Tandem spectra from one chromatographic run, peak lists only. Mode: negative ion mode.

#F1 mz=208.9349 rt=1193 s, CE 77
78.193 96
85.398 100

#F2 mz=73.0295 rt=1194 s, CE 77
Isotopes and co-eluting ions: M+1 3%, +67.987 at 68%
73.030 100
73.152 2

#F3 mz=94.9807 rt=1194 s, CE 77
76.970 100
94.981 45

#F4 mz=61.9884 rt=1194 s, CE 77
45.994 7
61.988 100

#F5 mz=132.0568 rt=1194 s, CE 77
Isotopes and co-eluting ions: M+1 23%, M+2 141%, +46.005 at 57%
49.916 21
53.995 24
55.945 23
65.015 30
67.030 52
91.030 63
91.099 22
116.948 24
120.878 23
132.056 100

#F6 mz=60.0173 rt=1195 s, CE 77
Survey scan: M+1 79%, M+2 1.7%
59.985 1
60.017 100

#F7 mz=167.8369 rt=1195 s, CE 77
71.051 5
132.868 100
140.842 5
167.837 20

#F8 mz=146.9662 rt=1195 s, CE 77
45.993 6
61.988 100
135.519 4

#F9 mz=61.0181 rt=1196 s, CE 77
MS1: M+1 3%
60.993 2
61.018 100

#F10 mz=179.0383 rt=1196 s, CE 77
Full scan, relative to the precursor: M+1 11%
42.575 82
43.461 84
48.890 83
98.773 100
99.686 84
100.185 91
103.099 89

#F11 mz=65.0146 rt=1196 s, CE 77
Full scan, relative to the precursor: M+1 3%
64.007 2
65.015 100

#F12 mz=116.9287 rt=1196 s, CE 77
53.429 2
53.906 2
99.926 38
116.929 100

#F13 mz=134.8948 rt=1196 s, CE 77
99.926 14
134.895 100

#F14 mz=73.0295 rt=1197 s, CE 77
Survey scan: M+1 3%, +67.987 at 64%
56.705 2
73.030 100

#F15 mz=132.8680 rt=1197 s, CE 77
47.970 6
65.015 8
132.868 100

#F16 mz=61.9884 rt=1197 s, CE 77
45.994 7
61.988 100

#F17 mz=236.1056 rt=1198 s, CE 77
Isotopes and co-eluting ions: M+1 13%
56.081 26
110.885 28
116.929 28
167.808 24
177.094 32
183.940 26
192.116 56
236.106 100

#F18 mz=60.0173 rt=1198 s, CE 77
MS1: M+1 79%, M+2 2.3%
59.985 1
60.017 100

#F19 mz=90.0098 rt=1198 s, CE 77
58.107 10
59.851 10
81.742 12
90.010 100

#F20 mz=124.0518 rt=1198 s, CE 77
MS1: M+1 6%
41.015 67
82.030 27
82.041 100
124.051 79

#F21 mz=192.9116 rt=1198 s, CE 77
76.970 24
87.022 25
97.932 40
174.901 98
192.912 100

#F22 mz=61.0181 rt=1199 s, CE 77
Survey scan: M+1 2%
60.993 2
61.018 100

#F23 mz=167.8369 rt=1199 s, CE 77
58.972 5
72.972 5
132.868 100
167.837 9

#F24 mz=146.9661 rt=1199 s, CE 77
41.716 5
60.775 4
61.988 100
96.758 4
120.057 5
132.563 4

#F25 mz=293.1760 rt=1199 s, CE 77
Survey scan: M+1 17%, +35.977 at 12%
71.014 5
96.960 4
192.116 5
220.147 54
221.155 100
236.106 61
293.179 6

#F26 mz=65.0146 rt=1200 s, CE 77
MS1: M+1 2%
64.007 3
65.015 100

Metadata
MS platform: Thermo Orbitrap Exploris 240
Preparation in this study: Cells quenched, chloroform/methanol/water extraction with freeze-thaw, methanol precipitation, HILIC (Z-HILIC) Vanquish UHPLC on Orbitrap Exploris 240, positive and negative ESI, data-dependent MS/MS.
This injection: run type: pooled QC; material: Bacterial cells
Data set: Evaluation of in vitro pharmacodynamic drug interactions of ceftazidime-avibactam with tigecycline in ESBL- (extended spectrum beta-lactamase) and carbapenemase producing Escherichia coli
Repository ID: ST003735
